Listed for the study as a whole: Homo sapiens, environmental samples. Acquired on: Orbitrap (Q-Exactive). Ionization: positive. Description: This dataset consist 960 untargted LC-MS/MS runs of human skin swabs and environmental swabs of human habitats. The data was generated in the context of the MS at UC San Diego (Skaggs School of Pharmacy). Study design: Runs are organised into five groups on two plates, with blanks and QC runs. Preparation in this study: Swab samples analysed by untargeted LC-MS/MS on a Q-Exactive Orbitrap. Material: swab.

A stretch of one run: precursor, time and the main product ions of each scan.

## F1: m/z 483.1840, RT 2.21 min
mz,intensity
102.092,1
123.045,1
137.060,2
138.065,1
153.057,1
184.073,1
275.075,1
303.087,1
351.142,1
385.269,1
483.184,100

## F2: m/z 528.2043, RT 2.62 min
mz,intensity
81.034,2
155.070,4
181.049,100
182.053,11
199.060,9
325.091,8
343.102,6

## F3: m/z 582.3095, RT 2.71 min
mz,intensity
95.050,1
99.045,1
137.061,1
167.070,3
181.049,4
184.073,3
191.072,1
205.088,1
249.112,2
521.293,3
522.306,1
539.304,4
540.308,2
582.309,100

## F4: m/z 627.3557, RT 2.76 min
mz,intensity
107.050,1
137.060,3
151.041,1
167.070,1
181.049,2
184.073,2
205.089,1
271.096,3
297.112,1
315.127,1
395.203,2
583.330,1
584.332,2
627.352,100

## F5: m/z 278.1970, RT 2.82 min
mz,intensity
93.070,81
95.086,100
99.045,62
105.070,67
107.050,94
107.086,90
109.065,93
109.102,63
119.086,71
125.060,68
133.101,65
135.081,97
149.096,62
261.152,62

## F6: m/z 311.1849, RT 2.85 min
mz,intensity
93.070,17
95.086,21
99.044,28
107.086,22
109.065,19
109.102,17
121.101,18
123.081,24
125.060,36
125.096,24
151.039,100
209.117,44
293.174,19
311.182,92

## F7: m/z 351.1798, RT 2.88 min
mz,intensity
93.070,9
95.050,9
95.086,8
99.045,17
107.049,7
109.065,11
123.081,10
125.096,8
135.080,8
149.096,9
293.172,12
333.174,7
335.225,7
351.183,100

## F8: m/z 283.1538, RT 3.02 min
mz,intensity
95.050,32
95.086,26
97.065,25
99.045,77
101.060,36
107.086,25
109.065,26
121.029,32
137.096,28
205.122,46
223.133,76
247.133,59
265.143,100
283.157,56

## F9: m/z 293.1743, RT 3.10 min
mz,intensity
93.070,67
95.086,86
99.044,100
107.086,91
109.065,57
121.101,53
123.081,73
125.060,66
125.096,85
127.112,59
135.080,57
149.096,60
209.117,64
293.178,68

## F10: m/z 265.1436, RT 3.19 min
mz,intensity
85.065,44
93.070,73
95.050,46
99.044,100
109.065,61
119.086,47
123.081,60
135.080,44
149.096,45
165.091,79
187.112,46
209.117,46
247.133,51
265.147,90

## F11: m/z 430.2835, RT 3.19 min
mz,intensity
95.050,55
95.086,50
99.044,100
107.086,63
109.065,66
123.081,59
125.096,74
127.076,48
153.091,48
165.091,53
183.102,65
209.117,73
349.201,93
367.212,52

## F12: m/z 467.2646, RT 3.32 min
mz,intensity
93.070,7
95.050,8
99.045,10
107.086,8
109.065,9
123.081,9
125.096,9
165.090,8
251.125,9
265.141,7
351.178,12
409.218,9
449.253,12
467.262,100
